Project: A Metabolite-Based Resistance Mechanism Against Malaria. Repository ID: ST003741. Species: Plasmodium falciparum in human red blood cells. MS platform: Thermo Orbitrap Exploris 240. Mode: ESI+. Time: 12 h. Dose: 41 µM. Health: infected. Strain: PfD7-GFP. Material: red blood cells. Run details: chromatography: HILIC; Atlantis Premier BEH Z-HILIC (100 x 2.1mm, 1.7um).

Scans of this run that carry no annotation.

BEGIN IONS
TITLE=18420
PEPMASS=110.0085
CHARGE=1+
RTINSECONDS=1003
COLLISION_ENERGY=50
68.9822 100
100.3650 76
41.2642 72
86.9925 69
57.1815 64
71.8124 58
END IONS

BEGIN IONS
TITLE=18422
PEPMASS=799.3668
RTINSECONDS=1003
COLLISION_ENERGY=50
654.3616 100
772.4111 65
726.7914 56
END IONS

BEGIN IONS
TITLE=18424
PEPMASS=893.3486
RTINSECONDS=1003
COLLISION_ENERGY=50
654.3594 100
767.4461 91
807.9621 82
772.4233 72
656.3798 58
END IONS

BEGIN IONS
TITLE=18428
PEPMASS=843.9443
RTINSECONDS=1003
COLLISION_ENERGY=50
767.4474 100
553.3066 100
654.3608 88
749.6319 69
838.4093 62
680.3698 61
725.3699 54
607.3382 52
END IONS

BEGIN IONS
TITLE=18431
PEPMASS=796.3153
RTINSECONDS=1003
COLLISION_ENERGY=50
654.3646 100
432.0285 85
END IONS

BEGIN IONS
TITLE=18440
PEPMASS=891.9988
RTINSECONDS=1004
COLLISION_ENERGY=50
767.4457 100
654.3566 87
820.4885 59
553.3095 53
772.4263 45
865.9539 45
880.4839 41
768.4494 40
554.2859 39
813.4091 39
724.3737 38
655.3580 37
889.3181 37
741.3693 36
821.4844 36
837.4756 35
497.2088 32
593.3359 32
END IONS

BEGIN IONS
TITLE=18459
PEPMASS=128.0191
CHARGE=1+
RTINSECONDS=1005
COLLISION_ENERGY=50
82.0652 100
42.8686 35
60.6377 32
54.6774 32
42.1789 32
43.2609 31
70.8409 30
40.6007 29
END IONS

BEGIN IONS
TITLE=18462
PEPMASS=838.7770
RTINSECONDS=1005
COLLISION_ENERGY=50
110.0712 100
120.0806 43
129.1025 36
155.1175 19
END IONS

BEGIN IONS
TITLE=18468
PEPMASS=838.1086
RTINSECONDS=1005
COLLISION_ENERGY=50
110.0715 100
129.1022 59
354.9554 35
120.0807 35
628.0649 31
450.1872 29
161.1843 28
END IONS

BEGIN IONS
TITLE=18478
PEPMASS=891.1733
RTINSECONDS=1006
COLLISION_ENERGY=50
767.4393 100
654.3567 78
655.3644 48
866.5072 45
749.4485 40
467.1866 35
772.4241 35
553.3106 33
637.3416 30
768.4403 29
538.2266 28
656.3677 27
820.4872 25
466.2714 25
441.1977 23
878.4816 23
524.2490 23
405.2286 22
END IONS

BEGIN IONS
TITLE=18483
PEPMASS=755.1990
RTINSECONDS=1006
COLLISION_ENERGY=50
84.0808 100
203.2999 82
228.4278 81
79.6008 75
185.5399 74
80.0897 72
END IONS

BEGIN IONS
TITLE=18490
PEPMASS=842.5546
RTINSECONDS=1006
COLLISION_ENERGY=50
767.4453 100
654.3578 67
655.3658 40
553.3049 40
637.3380 39
538.2309 34
750.4357 31
795.4048 31
749.4264 28
528.2412 28
693.3823 27
476.2657 25
569.3323 21
417.2170 21
END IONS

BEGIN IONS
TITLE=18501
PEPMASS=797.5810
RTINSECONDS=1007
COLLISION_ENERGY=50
654.3631 100
767.4444 87
553.3048 64
768.4529 56
467.1827 54
749.4438 50
400.1632 47
655.3734 43
694.3743 36
726.3812 34
538.2301 34
656.3610 34
734.4136 33
709.3645 32
693.3900 32
728.8962 30
778.4047 28
571.3085 26
END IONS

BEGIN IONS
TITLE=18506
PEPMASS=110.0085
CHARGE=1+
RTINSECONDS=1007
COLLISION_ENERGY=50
100.0243 100
91.7020 86
81.1867 71
END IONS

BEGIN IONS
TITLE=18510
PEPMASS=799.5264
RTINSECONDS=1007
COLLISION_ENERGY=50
654.3628 100
767.4429 66
723.3774 66
END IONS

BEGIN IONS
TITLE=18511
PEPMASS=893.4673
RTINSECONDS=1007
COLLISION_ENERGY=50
654.3575 100
767.4394 73
553.3102 47
867.5170 46
768.4440 43
870.4595 42
820.4636 39
401.0434 38
623.3249 35
END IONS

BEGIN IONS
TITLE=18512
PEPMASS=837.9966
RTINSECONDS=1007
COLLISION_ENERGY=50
110.0714 100
120.0807 52
299.5807 37
94.2814 36
92.0901 35
187.4472 34
228.4327 33
END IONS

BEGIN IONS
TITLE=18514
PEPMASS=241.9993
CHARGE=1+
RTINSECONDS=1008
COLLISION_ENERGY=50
228.4227 100
218.9839 80
94.2859 58
122.5785 54
62.0898 54
103.5918 51
222.1855 50
87.7669 48
87.7008 47
END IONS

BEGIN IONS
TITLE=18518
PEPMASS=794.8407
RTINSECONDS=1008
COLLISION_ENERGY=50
212.0116 100
110.0715 90
84.0809 81
330.7469 68
534.4951 68
706.8975 62
154.8517 61
END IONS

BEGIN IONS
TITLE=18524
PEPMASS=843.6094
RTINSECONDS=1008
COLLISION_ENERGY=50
767.4510 100
654.3511 93
400.1662 72
768.4376 67
677.3577 59
467.1888 53
END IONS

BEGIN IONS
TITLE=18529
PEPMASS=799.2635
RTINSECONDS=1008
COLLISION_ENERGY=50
654.3602 100
767.4344 79
END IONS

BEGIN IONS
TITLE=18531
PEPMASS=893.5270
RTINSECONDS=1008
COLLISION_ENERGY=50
767.4453 100
654.3561 76
441.1902 50
471.2475 43
END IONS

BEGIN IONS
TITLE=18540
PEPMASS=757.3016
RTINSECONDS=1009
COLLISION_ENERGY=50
654.3593 100
467.1857 64
538.2260 55
550.3046 44
446.8350 40
END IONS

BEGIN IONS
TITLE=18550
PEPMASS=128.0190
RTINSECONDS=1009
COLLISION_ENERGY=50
82.0652 100
76.9765 28
55.0543 27
END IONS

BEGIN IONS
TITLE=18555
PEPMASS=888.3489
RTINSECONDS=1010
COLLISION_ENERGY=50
110.0711 100
129.1026 41
120.0813 32
582.2552 20
93.0452 18
END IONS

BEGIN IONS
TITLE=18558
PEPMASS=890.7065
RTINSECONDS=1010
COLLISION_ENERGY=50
767.4412 100
654.3553 82
768.4465 55
866.5083 44
553.3121 40
467.1897 39
400.1620 39
637.3378 38
820.4794 37
749.4423 36
497.2125 34
655.3597 33
772.4278 32
466.2777 31
867.5003 30
524.2429 29
453.2127 29
726.3922 28
END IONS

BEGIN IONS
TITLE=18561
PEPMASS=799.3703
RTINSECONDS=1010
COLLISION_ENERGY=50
799.3775 100
637.3361 91
616.8612 74
546.2505 67
END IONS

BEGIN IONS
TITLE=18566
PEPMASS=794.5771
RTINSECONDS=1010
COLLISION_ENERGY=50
110.0716 100
86.0964 63
120.0818 62
129.1025 59
329.2539 50
END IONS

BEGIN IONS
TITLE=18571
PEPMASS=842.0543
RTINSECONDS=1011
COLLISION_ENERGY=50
654.3585 100
767.4414 79
772.9296 49
524.2462 47
820.4869 41
749.4426 38
467.1873 37
693.3755 37
813.4277 36
750.4576 35
637.3189 33
621.3469 33
593.3154 31
772.4254 31
789.4048 31
655.3644 30
797.4302 29
412.2197 29
END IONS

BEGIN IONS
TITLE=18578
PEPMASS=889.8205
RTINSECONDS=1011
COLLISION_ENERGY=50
726.3720 100
878.4370 96
767.4496 95
654.3587 93
553.3069 90
END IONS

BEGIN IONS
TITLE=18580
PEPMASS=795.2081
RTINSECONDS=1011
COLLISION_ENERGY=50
110.0719 100
139.9275 88
119.0208 73
143.9285 68
540.4604 66
END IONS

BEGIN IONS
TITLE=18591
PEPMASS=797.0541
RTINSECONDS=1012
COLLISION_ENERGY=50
654.3569 100
767.4432 87
553.3090 47
655.3602 44
768.4440 39
693.3893 38
467.1895 36
772.4288 35
749.4344 35
538.2227 34
726.3817 28
772.9199 27
656.8716 25
637.3410 25
554.3105 22
466.2769 22
546.2591 22
708.3300 21
END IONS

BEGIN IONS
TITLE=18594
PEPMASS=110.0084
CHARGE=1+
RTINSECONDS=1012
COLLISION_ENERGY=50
54.8681 100
94.3949 99
54.7537 94
97.6513 92
END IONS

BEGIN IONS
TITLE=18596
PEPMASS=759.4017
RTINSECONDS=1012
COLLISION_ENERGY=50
757.6583 100
684.4947 47
645.5145 46
END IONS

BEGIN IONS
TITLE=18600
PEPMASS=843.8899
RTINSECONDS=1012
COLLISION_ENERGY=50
820.4743 100
767.4341 79
654.3586 67
553.3092 58
768.4662 51
END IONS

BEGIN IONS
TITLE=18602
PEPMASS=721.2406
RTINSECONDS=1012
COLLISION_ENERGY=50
658.3340 100
END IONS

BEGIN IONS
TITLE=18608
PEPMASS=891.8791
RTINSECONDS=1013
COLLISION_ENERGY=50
767.4459 100
654.3607 69
553.3053 46
655.3575 44
866.5127 41
831.1137 40
772.4209 35
497.2142 29
698.8245 27
728.3915 27
700.3786 27
443.4989 26
END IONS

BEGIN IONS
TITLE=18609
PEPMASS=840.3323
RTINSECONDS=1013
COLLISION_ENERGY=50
437.8231 100
END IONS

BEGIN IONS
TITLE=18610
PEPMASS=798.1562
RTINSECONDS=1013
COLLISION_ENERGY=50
654.3623 100
656.9026 55
END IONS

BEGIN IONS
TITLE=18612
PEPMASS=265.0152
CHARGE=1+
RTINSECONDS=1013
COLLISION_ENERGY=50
218.9839 100
200.9730 70
65.9824 29
52.0496 25
172.9781 25
179.8361 24
223.9410 22
END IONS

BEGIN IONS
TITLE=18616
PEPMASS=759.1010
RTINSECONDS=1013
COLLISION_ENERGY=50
472.3676 100
582.6074 100
654.3625 96
END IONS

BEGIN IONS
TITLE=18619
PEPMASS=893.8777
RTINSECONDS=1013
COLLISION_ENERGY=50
767.4471 100
654.3646 80
742.3622 72
754.4085 69
443.0595 54
END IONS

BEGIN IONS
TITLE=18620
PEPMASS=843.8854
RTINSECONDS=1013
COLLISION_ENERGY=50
767.4479 100
654.3611 88
773.4240 62
768.4605 61
404.1765 52
553.3106 49
END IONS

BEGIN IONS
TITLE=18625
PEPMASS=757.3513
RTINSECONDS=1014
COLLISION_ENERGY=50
654.3633 100
467.1848 66
538.2256 46
553.3110 42
750.4180 37
423.1972 35
593.3315 33
721.3948 30
501.2418 30
524.2442 28
END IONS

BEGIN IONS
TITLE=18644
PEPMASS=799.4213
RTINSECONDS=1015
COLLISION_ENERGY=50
654.3538 100
634.3376 73
629.3049 71
END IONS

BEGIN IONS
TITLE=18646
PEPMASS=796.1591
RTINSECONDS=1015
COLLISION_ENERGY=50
755.7684 100
590.4684 98
625.6478 91
END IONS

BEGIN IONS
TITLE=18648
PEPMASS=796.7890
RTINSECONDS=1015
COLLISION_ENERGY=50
654.3528 100
767.4464 79
772.4283 36
553.3118 36
400.1657 34
655.3612 33
656.3719 31
768.4460 27
637.3275 24
749.4384 22
536.2944 22
693.3837 22
696.3895 22
636.8506 21
425.2173 21
693.8852 20
620.8586 20
467.1856 20
END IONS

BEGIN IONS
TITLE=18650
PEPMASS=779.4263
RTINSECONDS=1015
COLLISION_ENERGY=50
478.3513 100
END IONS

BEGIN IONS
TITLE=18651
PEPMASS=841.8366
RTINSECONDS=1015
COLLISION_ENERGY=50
767.4408 100
654.3579 83
553.3089 49
655.3574 45
820.4817 44
467.1883 41
768.4453 35
772.4215 34
538.2272 34
749.4449 33
750.4286 32
524.2432 28
693.3807 27
729.4095 26
466.2753 26
656.3638 23
732.4133 22
708.3480 21
END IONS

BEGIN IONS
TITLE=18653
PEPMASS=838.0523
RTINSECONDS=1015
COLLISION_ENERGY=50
110.0714 100
120.0803 41
129.1022 40
362.2357 34
203.8952 29
END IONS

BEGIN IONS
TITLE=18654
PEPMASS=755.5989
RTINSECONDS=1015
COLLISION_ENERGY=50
93.9765 100
94.0015 89
84.0814 87
339.9207 80
END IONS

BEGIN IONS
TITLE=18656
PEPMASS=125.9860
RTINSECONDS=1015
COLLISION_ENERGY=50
108.0443 100
84.9600 59
103.5831 46
52.2599 42
END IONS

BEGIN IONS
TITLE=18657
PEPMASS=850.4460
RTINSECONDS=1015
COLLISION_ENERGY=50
850.5135 100
3421.9614 94
3712.5085 91
1237.7627 83
2296.7761 79
END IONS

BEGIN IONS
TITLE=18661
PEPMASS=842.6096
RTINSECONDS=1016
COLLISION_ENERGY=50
749.4536 100
654.3611 94
767.4479 85
553.3140 70
536.3183 59
800.4247 58
END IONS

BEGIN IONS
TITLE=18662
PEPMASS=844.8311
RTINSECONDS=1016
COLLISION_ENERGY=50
654.3488 100
640.0323 94
END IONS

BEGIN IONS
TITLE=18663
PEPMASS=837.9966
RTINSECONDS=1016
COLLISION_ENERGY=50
613.5038 100
445.7375 83
450.9917 83
END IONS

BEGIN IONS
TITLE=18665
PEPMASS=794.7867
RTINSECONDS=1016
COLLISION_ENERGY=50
110.0713 100
86.0960 70
325.1784 62
456.1871 61
111.0435 59
535.7278 57
147.9573 56
383.3947 55
701.5564 54
END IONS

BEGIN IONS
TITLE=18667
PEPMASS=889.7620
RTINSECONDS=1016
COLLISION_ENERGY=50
654.3580 100
767.4449 82
END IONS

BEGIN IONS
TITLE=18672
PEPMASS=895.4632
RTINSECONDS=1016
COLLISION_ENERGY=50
648.2004 100
END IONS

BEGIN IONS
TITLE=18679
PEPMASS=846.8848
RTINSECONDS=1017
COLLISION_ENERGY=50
743.1454 100
654.3624 86
464.2400 77
601.0208 73
401.1945 72
END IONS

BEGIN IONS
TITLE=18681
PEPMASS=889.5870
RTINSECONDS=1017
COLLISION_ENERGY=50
760.2407 100
797.2817 95
804.4150 95
600.2003 94
526.8056 93
479.1619 91
628.4193 90
420.1942 88
605.0362 87
721.6955 86
583.2620 83
614.6742 83
438.6289 83
521.4874 83
506.8434 82
528.1409 81
466.2776 80
484.3604 77
END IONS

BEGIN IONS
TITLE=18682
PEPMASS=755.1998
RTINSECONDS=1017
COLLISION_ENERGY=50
385.8834 100
92.0085 71
181.1073 62
263.8157 59
END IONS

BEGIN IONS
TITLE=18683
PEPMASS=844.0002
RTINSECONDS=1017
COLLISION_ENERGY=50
553.3166 100
655.3625 88
654.3544 87
767.4366 69
814.4404 61
END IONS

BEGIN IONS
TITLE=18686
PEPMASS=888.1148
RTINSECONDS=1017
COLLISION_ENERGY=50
110.0712 100
120.0808 37
129.1025 34
314.3904 17
END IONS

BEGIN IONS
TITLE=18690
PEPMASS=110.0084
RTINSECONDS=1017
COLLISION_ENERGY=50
72.8624 100
40.5042 96
END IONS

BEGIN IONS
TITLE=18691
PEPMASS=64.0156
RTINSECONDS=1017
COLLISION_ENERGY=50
60.3817 100
48.3735 96
60.9482 90
45.0884 87
END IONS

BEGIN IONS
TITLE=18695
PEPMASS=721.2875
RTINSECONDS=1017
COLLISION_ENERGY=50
404.8755 100
446.5042 96
END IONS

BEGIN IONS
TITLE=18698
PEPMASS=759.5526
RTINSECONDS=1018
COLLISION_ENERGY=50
494.2673 100
END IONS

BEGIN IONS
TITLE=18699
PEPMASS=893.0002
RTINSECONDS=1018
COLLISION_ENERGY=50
767.4424 100
656.3683 75
840.4643 71
654.3657 66
END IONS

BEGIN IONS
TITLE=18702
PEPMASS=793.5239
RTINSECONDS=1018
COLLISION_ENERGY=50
84.0806 100
89.7879 82
141.5403 80
524.3996 79
133.7133 78
221.9911 63
END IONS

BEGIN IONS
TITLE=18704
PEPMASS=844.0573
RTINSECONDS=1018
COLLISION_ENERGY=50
767.4410 100
654.3586 72
467.1891 41
END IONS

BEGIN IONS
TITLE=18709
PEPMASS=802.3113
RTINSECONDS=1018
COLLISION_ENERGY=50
568.0736 100
782.1679 80
793.2482 79
647.9890 77
414.7253 77
526.1022 73
612.6558 72
561.9037 69
613.0088 69
621.3506 68
747.4057 65
536.1141 59
END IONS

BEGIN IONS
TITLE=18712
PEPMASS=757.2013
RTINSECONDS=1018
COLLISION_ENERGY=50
654.3608 100
637.3226 49
538.2232 43
467.1891 37
655.3686 32
497.2147 32
671.6017 32
553.3047 30
452.2517 29
609.3477 29
636.3618 28
594.3083 26
540.7898 26
417.2181 24
512.2647 23
END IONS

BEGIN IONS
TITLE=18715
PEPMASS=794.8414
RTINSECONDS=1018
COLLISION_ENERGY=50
110.0703 100
610.5021 90
86.0963 79
565.5959 75
677.2922 75
91.0388 70
END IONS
